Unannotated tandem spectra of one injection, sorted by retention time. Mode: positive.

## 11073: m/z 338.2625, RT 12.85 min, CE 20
41.0371 23
43.0538 29
45.0322 27
55.0528 32
76.0329 30
155.0852 30
171.1160 18
242.8664 18
264.1098 24
338.2643 100

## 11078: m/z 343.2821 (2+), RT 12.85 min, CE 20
41.0387 87
43.0168 54
53.0370 78
55.0544 100
55.0634 57
86.0965 90
91.0523 65
193.8462 62
236.8738 75
345.2208 86

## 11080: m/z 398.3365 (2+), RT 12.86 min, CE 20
44.0127 32
45.0333 73
55.0546 46
57.0310 37
60.0796 35
71.0852 46
110.0662 31
124.9991 36
147.9807 31
184.0705 100

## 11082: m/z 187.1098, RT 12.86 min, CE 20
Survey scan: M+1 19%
41.0372 24
51.0222 100
53.0371 65
58.0023 5
75.0749 5
141.0699 21

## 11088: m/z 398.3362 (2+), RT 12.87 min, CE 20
43.0543 27
45.0329 27
57.0699 31
58.0717 25
60.0808 25
71.0875 22
133.0856 28
184.0714 100
264.2624 25
291.2590 22

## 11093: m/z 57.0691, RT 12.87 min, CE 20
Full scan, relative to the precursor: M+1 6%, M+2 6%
40.7535 100

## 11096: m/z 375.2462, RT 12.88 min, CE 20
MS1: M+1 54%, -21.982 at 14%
180.0288 2
194.0936 10
208.8713 9
212.0430 2
241.9487 10
272.0041 5
296.1237 16
307.1839 7
330.0949 6
375.2469 100

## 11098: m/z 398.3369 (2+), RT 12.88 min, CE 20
43.0539 100
45.0347 75
55.0539 23
57.0696 38
124.9982 37
184.0729 45
192.1020 32
271.1557 32
339.2285 22
359.2528 22

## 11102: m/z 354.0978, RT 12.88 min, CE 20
41.0379 72
43.0539 92
53.0370 43
61.0386 59
73.0278 48
135.0788 50
161.0561 48
184.0705 39
206.0467 42
274.1389 100

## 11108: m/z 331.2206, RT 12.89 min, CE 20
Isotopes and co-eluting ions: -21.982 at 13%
55.0533 58
59.0493 64
71.0861 35
185.0077 45
216.9183 43
224.9056 37
226.1063 51
268.8436 32
313.1391 33
331.2207 100

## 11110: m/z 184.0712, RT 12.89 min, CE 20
42.9702 14
45.0334 100
50.0792 14
107.9488 33

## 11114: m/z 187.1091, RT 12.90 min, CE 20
51.0228 100
53.0008 25
66.0796 12
79.0549 57
105.0365 41
121.8488 12
131.0829 56
132.9575 73
179.1358 12

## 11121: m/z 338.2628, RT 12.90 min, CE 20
49.3853 8
52.9396 55
55.0529 37
66.5532 8
97.0627 17
292.9193 8
322.0334 45
338.2623 100

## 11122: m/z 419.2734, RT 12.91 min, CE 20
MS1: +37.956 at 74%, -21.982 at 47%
45.0325 36
57.0702 39
69.0704 34
133.0620 37
144.0438 29
155.0079 46
225.0374 26
291.0074 35
348.9072 30
419.2749 100

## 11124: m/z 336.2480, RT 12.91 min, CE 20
41.0412 94
43.0174 79
43.0549 98
58.9940 85
85.0265 67
122.0645 71
156.0942 100
249.1453 90
279.0504 65
294.1065 63

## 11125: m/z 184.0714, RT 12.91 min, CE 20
45.0342 100
71.6371 32
116.9715 75
141.6376 32
153.3613 32
171.4493 32

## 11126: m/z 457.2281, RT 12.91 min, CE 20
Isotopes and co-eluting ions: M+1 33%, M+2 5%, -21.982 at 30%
133.0842 65
189.1630 44
203.1707 45
237.0424 37
281.1447 100
287.2350 57
413.3088 41
420.1751 42
439.4389 45
457.2284 92

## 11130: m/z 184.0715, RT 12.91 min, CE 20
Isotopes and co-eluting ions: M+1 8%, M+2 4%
41.0370 78
45.0336 100
90.8112 16
174.4858 16

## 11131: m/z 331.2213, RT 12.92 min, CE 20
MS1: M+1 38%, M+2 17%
46.0645 84
55.0184 48
64.9853 100
67.0526 68
69.0708 71
224.0875 40
228.1097 81
262.2186 34
311.9099 47
331.2224 90

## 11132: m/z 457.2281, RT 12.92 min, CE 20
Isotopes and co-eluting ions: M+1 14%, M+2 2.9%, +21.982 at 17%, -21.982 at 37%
57.0691 76
98.9811 40
133.0860 43
187.1457 33
204.1865 41
235.9678 30
281.1448 37
318.1051 36
361.2705 61
457.2267 100

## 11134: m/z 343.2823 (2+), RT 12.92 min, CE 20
43.0576 77
55.0568 90
57.0690 92
61.0392 62
115.0529 100
123.0411 32
123.1153 83
184.0709 32
186.0699 48
327.2357 46

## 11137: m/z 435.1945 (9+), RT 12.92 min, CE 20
43.0538 25
55.0532 56
57.0334 25
58.0636 28
155.0096 77
199.0172 37
220.9969 33
259.1637 69
264.2710 32
337.2722 100

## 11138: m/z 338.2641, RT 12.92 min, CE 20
41.0370 60
55.0537 80
65.0384 29
138.1270 12
189.0883 48
197.4136 35
207.0993 30
279.1220 42
293.9888 39
338.2630 100

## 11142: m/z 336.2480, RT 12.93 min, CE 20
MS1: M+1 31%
55.0537 57
57.0679 40
75.0234 35
85.1072 25
99.0791 23
194.1138 33
219.0809 33
273.1796 22
303.2993 28
336.2485 100

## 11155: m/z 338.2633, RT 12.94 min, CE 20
55.0260 15
55.0539 24
65.0384 15
67.6928 3
75.6781 3
124.9971 20
181.0851 15
279.2062 7
294.2251 12
338.2638 100

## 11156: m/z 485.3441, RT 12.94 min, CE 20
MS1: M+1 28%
43.0537 55
45.0337 100
58.0738 36
71.0860 42
136.9046 61
161.1374 45
199.1515 35
315.1464 42
324.2289 42
359.2051 55

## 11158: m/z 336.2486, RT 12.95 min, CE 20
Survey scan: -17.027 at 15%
43.0550 46
67.0527 15
68.9426 28
161.0958 12
166.0901 20
172.8597 11
194.1119 39
203.1054 28
225.0636 16
336.2474 100

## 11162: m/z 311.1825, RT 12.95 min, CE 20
41.0395 76
45.0334 78
69.0692 54
121.0589 45
127.0525 51
149.0940 50
167.1022 53
265.1797 100
266.1793 51
293.1714 72

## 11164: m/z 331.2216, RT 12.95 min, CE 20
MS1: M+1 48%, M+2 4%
59.0473 95
60.0514 29
113.0323 100
155.9100 15
161.1277 47
162.0574 68
171.0774 53
240.2597 73
276.1528 63
331.2197 86

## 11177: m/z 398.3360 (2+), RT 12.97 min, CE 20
41.0388 37
43.0180 25
45.0331 63
55.0547 38
124.9988 20
165.0897 20
184.0715 100
264.2655 54
368.3907 22
380.2459 23

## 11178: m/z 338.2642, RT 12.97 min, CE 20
43.0539 22
45.0334 43
49.0283 12
72.9370 11
139.1254 9
179.1088 17
219.0978 12
219.9166 14
233.8792 14
338.2639 100

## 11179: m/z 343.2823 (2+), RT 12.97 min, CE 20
43.0226 33
45.0331 49
73.0284 41
78.5253 33
93.0683 31
166.0874 40
184.0737 94
223.2021 32
263.1448 37
264.2663 100

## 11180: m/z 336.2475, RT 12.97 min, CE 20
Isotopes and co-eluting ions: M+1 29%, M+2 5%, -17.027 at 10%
43.0588 64
57.0319 62
95.0859 36
107.0856 37
117.0702 47
180.0982 40
215.1787 39
276.8710 39
277.2158 47
336.2480 100

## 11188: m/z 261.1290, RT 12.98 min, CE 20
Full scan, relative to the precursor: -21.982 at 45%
109.1003 31
117.0696 19
206.0807 19
261.1271 100

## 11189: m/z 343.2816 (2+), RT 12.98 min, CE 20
60.0451 66
61.0385 52
62.0418 64
184.0746 44
247.0113 67
262.2499 100
264.2683 88
345.1624 64
345.1894 85
345.2214 56

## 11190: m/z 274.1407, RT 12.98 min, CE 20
102.9463 27
115.0520 100
141.0673 32
143.0463 37
150.0896 38
152.1042 26
155.9085 25
169.8660 33
230.2440 24
274.1416 29

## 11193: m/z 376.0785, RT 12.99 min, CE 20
43.0174 12
57.0702 17
199.8689 7
246.9622 7
262.1571 6
296.1222 100
297.1234 23
297.1420 7
342.1880 8
354.1878 9

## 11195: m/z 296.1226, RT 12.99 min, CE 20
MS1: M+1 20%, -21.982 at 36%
45.0325 69
105.0702 100
136.1129 87
197.1034 62
220.2504 16
237.1448 18
239.0195 95
251.1721 49
296.1254 25

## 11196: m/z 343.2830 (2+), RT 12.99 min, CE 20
48.3810 15
53.0424 65
57.0809 71
67.3944 15
67.6734 15
137.0940 53
184.0713 100
217.1935 56
264.2635 56
265.2731 87

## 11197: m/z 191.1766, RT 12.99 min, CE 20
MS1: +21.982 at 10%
52.0310 40
55.0540 100
79.0535 85
181.8216 19

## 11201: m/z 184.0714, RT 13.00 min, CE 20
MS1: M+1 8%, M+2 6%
41.6474 16
44.0486 100
107.3686 16

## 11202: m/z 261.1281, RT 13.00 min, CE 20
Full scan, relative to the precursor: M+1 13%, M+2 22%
55.0532 47
131.0823 57
189.1264 35
261.1314 100

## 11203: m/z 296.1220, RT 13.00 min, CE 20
43.0538 93
45.0342 100
52.2170 12
62.9817 45
69.0694 37
78.3483 12
100.4105 12
112.1136 12
155.0104 75
225.0390 30

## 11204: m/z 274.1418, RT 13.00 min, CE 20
44.0504 25
55.1674 12
69.0701 40
72.3198 11
78.4541 11
97.0212 14
133.2490 11
171.0416 59
189.0531 100
256.2623 18

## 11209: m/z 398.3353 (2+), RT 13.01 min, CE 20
43.0176 53
43.0533 35
45.0337 49
55.0692 27
56.0556 27
57.0692 53
70.0656 27
71.0847 37
184.0725 100
264.2650 57

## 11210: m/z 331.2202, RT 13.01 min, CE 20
43.0538 85
86.9542 41
127.0506 59
147.0782 40
149.0569 52
197.0632 53
235.1907 43
285.1253 65
299.8216 11
331.2200 100

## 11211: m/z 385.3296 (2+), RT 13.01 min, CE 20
45.0321 81
57.0699 66
67.0540 66
124.9982 53
131.0811 95
174.0189 73
243.6345 86
264.2663 100
325.3221 58
375.7606 75

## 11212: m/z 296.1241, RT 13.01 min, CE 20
43.0177 41
55.0539 49
57.0693 100
95.0843 28
105.0697 32
165.1249 28
191.1765 23
206.8616 25
253.0302 47
296.1258 28

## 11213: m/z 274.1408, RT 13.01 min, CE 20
41.0399 87
42.0348 49
43.0175 83
43.0537 100
133.0607 87
151.0967 97
161.0546 58
169.0847 74
255.2482 58
256.2965 46

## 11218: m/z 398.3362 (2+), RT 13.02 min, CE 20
41.0382 15
71.0853 19
86.0945 15
133.0858 12
184.0717 100
184.1201 13
223.1335 16
228.1266 14
264.2650 41
318.1030 28

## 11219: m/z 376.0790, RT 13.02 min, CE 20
45.0331 18
69.0689 11
119.9998 14
252.5428 10
261.2140 13
263.1880 15
296.1219 100
297.1263 18
298.1350 24
367.2777 10

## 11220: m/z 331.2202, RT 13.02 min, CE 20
55.9338 39
57.0686 70
58.0730 46
72.0888 66
79.0534 52
117.0702 100
133.9016 55
151.8640 46
237.2373 36
331.2177 92

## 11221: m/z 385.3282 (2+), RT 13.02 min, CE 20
41.0382 19
60.0878 20
79.0536 15
83.0495 17
120.0940 16
135.0037 29
178.7389 17
184.0715 100
236.2333 17
264.2661 17

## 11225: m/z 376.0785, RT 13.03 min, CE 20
55.9347 10
148.9249 4
157.1014 6
212.0339 5
218.9785 9
219.1738 4
258.9126 9
296.1233 100
297.1272 25
298.1451 9

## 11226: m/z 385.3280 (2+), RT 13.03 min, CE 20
41.0398 49
45.0331 55
79.0556 49
125.0004 52
184.0717 100
224.0692 51
264.2602 45
387.1615 61
387.3470 48
446.2343 52

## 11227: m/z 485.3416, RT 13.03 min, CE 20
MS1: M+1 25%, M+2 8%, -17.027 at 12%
45.0336 100
61.0384 78
89.0598 64
120.0096 39
133.0860 60
184.0749 36
291.2268 36
293.1747 36
404.0669 45
485.3445 44

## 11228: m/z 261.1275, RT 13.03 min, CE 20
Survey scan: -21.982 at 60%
69.0693 100
90.0967 23
112.0703 23
161.0942 77
222.8656 82
223.0772 23

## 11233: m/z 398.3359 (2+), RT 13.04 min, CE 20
42.0324 25
43.0539 48
43.9919 22
45.0355 25
57.0678 22
61.0394 46
67.0530 20
69.0688 28
184.0712 100
318.1041 56

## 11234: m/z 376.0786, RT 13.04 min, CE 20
64.4140 2
115.0519 9
197.9971 7
211.0354 8
231.8762 2
267.7700 2
295.8425 6
296.1238 100
297.1260 14
298.1259 8

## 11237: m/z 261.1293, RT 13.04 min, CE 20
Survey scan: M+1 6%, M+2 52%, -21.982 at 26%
53.8215 26
72.3733 26
115.4971 26
125.3117 26
140.8997 26
158.0093 91
183.3337 26
261.1268 100

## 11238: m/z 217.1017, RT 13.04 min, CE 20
56.3952 20
57.0782 100
66.3559 20
111.3129 20
181.4107 20
206.0484 20

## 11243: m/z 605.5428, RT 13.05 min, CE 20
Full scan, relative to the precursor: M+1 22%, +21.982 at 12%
43.0209 100
57.0711 92
159.0658 62
185.0976 44
223.9468 69
264.2636 69
402.0872 55
428.2451 48
603.5323 44
605.5483 69

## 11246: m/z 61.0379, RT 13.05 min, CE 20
57.4601 100

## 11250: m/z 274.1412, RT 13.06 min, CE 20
57.0689 63
60.0525 100
77.0379 69
88.0738 83
115.0529 81
123.0525 60
131.0479 53
142.0775 49
183.5632 70
215.1788 57

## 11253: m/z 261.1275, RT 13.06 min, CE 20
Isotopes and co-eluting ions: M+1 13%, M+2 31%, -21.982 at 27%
88.9547 19
99.9684 19
147.1144 87
202.0074 19
261.1291 100

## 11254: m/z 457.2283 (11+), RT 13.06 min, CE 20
74.0222 36
155.0845 28
171.1158 38
176.1443 30
189.1595 30
337.2711 34
341.2982 31
426.3125 32
457.2293 100
459.2431 40

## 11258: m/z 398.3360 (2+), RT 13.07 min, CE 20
45.0324 50
60.0783 43
61.0394 39
71.0850 50
129.2856 40
184.0711 100
243.6321 42
264.2669 58
318.1053 51
400.3744 45

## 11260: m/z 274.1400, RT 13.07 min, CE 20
45.0332 93
60.0443 51
65.0385 85
69.0691 53
105.0673 56
112.0741 59
152.1060 45
161.0567 60
171.0438 67
274.1387 100

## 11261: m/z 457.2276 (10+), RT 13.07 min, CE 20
119.0854 50
140.1114 59
211.1284 53
226.0165 45
259.2407 59
276.1028 46
321.0249 45
380.1909 42
457.2300 100
459.2277 40

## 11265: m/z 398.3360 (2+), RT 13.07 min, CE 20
41.0374 30
43.0529 17
45.0330 57
57.0700 49
165.0889 16
184.0723 100
264.2643 25
265.2692 19
297.2736 23
318.1038 52

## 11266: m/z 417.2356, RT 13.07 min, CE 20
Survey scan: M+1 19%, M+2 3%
43.0187 89
98.0307 73
177.1634 37
183.0079 45
191.9514 32
299.0596 63
299.2635 63
311.2947 44
371.2587 53
401.2026 100

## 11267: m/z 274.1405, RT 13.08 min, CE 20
43.0186 40
43.0538 30
122.0969 28
143.0463 33
143.0792 47
150.0891 38
159.5239 36
161.0586 49
173.0951 53
256.2618 100

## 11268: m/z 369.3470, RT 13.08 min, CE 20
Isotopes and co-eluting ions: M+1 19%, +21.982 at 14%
44.0486 59
45.0331 100
57.0709 54
61.0441 57
67.0526 55
135.1171 52
137.0546 49
161.0567 82
262.2484 55
288.1610 67

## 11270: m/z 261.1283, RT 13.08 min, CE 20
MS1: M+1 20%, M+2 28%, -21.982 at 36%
55.9358 93
110.9848 17
123.8557 17
185.1294 100
190.8448 17
197.1296 65
261.1297 100

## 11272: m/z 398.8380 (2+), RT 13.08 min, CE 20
41.0383 35
45.0332 94
55.0547 31
57.0726 25
121.0648 39
184.0709 89
263.2555 23
297.2803 32
318.1050 100
371.7647 23

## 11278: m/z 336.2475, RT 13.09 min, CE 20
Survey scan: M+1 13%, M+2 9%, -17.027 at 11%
57.0107 13
67.0540 90
139.1092 78
277.8852 26
336.2473 100

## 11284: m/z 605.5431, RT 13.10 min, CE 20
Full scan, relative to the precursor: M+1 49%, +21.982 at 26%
43.0539 67
125.0939 46
255.1103 70
259.1247 61
334.0142 45
349.2720 51
495.1227 60
507.0881 44
538.3406 65
605.5507 100

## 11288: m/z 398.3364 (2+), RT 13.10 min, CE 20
45.0330 99
55.0527 37
57.0697 79
61.0377 37
71.0853 61
184.0728 100
264.2656 65
297.2762 31
318.1050 71
400.3740 37

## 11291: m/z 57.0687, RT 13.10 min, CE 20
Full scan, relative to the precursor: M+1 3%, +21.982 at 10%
51.5762 100

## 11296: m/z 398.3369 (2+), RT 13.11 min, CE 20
43.0542 39
45.0342 79
61.0374 30
62.9815 30
71.0845 83
93.0731 37
165.1630 40
184.0717 80
264.2668 47
318.1036 100

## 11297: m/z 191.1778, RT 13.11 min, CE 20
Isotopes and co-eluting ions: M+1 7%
51.0316 66
67.0529 44
68.0589 100
148.0858 98

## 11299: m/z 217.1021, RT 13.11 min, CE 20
43.1765 11
51.9388 33
53.0380 51
67.2008 24
85.3019 11
90.1325 11
131.0499 32
189.0339 11
217.1013 100

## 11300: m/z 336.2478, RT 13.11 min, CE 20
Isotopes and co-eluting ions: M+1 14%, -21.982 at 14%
53.0379 58
55.0533 58
67.0526 42
75.0246 53
97.0634 38
126.0503 38
151.1463 41
179.1404 46
336.2475 100

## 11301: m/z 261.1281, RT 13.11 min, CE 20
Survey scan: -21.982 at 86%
55.0529 41
57.0699 30
81.0679 38
165.0904 26
197.9907 25
245.0787 7
261.1288 100

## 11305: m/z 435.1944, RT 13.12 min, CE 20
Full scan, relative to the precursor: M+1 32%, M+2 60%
68.0556 33
98.9827 58
155.0072 49
184.0738 42
259.1640 100
260.1689 72
265.2493 35
337.2727 64
425.2968 34
435.1951 66

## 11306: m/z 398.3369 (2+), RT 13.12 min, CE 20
45.0335 71
57.0591 20
68.0477 25
95.0931 22
124.9994 36
184.0718 100
262.2503 26
318.1037 75
400.3763 25
479.3247 19

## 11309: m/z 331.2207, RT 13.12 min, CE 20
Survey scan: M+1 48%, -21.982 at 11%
43.0567 68
57.0674 100
71.0847 85
126.8790 13
167.9827 27
245.9772 46

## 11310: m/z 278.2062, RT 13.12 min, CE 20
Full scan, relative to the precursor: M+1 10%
95.0688 13
157.0874 100
169.1024 41
211.2199 13
248.8478 13

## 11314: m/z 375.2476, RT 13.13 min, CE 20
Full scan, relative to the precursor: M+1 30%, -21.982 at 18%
55.0179 11
60.0452 11
188.0129 9
229.0771 7
241.2321 3
296.1222 100
296.1436 4
297.1257 8
317.0519 6
375.2470 88

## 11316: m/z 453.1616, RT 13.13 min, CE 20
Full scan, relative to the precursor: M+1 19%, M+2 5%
81.0705 63
93.0686 100
102.9537 48
124.9354 66
155.0107 75
263.2339 66
313.2666 45
337.2725 63
436.3697 56
453.1621 78

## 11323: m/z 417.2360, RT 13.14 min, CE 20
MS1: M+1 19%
69.0701 44
107.0854 37
109.1020 57
152.1510 43
155.0094 100
247.2411 33
277.1091 36
281.1050 34
371.7643 41
398.2809 44

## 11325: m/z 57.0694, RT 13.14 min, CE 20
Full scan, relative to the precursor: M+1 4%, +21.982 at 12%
55.5884 100

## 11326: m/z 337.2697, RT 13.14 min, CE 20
51.9392 93
69.0704 100
110.9762 43
156.0141 87
190.9860 42
208.0408 88
245.1572 39
296.2539 69

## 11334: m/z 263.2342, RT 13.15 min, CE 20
42.9537 16
101.9186 16
173.0564 100
225.0346 16
246.1201 71

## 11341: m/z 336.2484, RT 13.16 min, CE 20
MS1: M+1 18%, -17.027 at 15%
57.0685 46
69.0688 100
71.0467 44
71.0857 66
135.0619 60
136.9301 56
165.0699 73
194.1115 72
254.8869 46
315.1780 48

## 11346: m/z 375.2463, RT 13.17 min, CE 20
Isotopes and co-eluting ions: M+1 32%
119.0308 6
124.9972 7
148.0032 6
296.0314 8
296.1232 100
297.1263 8
315.1789 3
326.3406 6
364.8052 6
375.2467 72

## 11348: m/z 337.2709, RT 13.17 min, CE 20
53.0392 34
55.0568 38
57.0679 57
69.0689 100
85.0669 60
172.9523 39
180.0978 89
237.0428 33
249.1897 33
337.2718 42

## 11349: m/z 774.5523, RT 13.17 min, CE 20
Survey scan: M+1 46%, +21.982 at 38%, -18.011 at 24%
124.9968 20
129.0678 23
184.0720 100
185.0749 29
364.1788 16
437.2038 17
749.0860 22
756.5461 25
757.5461 29
772.7677 20

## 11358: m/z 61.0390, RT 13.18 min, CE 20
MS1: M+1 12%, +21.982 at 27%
61.1686 100

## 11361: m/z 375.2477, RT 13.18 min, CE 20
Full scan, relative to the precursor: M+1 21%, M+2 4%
124.1111 7
184.9177 6
190.1160 3
211.0366 7
296.1234 100
297.1277 27
356.1226 5
375.2473 36

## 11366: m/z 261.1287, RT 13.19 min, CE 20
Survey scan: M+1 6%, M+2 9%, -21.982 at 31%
136.0726 23
213.7952 6
245.2915 6
261.1286 100

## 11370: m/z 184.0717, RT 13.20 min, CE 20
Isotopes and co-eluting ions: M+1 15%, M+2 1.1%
72.0797 100

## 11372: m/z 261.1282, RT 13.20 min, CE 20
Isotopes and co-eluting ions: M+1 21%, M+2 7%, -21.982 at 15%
71.9274 18
138.0538 100
141.9573 86
145.1552 18
215.1091 74

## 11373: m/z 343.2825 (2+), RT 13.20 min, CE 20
55.0182 50
55.0543 36
67.0543 38
69.0694 72
84.0785 37
184.0714 100
264.2679 29
265.2630 38
345.0979 36
430.3134 33

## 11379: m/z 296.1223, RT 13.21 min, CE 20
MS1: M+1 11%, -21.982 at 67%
43.0550 44
45.0353 42
55.0543 100
109.1006 68
135.0406 47
153.0578 53
156.1362 50
165.9798 52
175.1090 52
230.9814 56

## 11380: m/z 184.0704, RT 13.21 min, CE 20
54.4947 33
70.0314 100
114.7382 33
138.4459 33
139.8457 33
148.3941 33
153.6515 33
163.1032 33

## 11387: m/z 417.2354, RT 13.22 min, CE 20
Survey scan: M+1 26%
57.0688 50
81.0705 44
98.9826 46
109.0984 74
119.0840 100
120.0869 39
136.9872 55
175.1484 40
361.2430 57
388.2044 38

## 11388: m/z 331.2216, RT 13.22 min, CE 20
58.0673 34
60.0434 19
65.0209 9
164.1531 52
166.1888 9
201.2531 9
253.1778 30
331.2251 100

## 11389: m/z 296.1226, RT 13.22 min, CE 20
45.0334 56
55.0179 71
57.0690 63
92.0493 53
151.1100 58
189.0055 64
197.1072 80
221.1102 69
249.1936 74
269.2201 100

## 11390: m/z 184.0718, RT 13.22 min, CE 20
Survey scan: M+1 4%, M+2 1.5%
41.7854 22
45.0326 85
54.5690 22
63.7070 22
72.0447 22
132.9646 100

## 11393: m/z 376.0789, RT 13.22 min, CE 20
57.0698 9
131.0000 8
140.8623 7
157.0483 6
174.1618 4
247.1304 8
296.1227 100
297.1274 28
298.1235 9
373.3090 3

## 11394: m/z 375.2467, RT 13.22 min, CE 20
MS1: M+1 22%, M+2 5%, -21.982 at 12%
41.0388 11
60.0443 24
181.1587 12
258.9174 12
264.2739 9
279.2107 8
296.1234 88
297.1254 24
349.7885 10
375.2453 100

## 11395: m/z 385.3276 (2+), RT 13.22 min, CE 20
41.0383 74
45.0332 34
57.0690 38
60.0804 39
102.9812 48
124.9990 45
137.1289 40
170.1896 39
180.9644 37
184.0703 100

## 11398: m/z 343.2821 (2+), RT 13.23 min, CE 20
44.0587 28
55.0543 21
111.1126 23
140.9814 30
159.0122 26
165.1385 23
184.0690 41
203.1063 23
264.2657 100
265.1768 28

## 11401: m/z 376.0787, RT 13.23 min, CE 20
45.0543 14
184.0703 5
290.8383 4
296.1233 100
297.7448 3
298.4735 4

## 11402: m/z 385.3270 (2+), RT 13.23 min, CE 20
79.0563 14
95.0827 28
123.0751 27
184.0710 100
193.0835 21
264.2647 55
287.2011 18
324.3205 29
352.2004 14
387.2450 14

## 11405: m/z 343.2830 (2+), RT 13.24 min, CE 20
57.0722 58
60.0832 80
69.0699 87
95.0736 55
185.0763 55
262.2540 100
264.2643 80
327.2018 41
345.1538 72
345.2385 42

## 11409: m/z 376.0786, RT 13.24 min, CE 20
42.4382 2
55.0529 15
111.2532 2
170.8658 10
236.2328 7
296.1224 100
297.1264 24
297.1437 8
298.1291 17
317.1731 10

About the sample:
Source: Homo sapiens
MS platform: Bruker TIMS tof MS
Preparation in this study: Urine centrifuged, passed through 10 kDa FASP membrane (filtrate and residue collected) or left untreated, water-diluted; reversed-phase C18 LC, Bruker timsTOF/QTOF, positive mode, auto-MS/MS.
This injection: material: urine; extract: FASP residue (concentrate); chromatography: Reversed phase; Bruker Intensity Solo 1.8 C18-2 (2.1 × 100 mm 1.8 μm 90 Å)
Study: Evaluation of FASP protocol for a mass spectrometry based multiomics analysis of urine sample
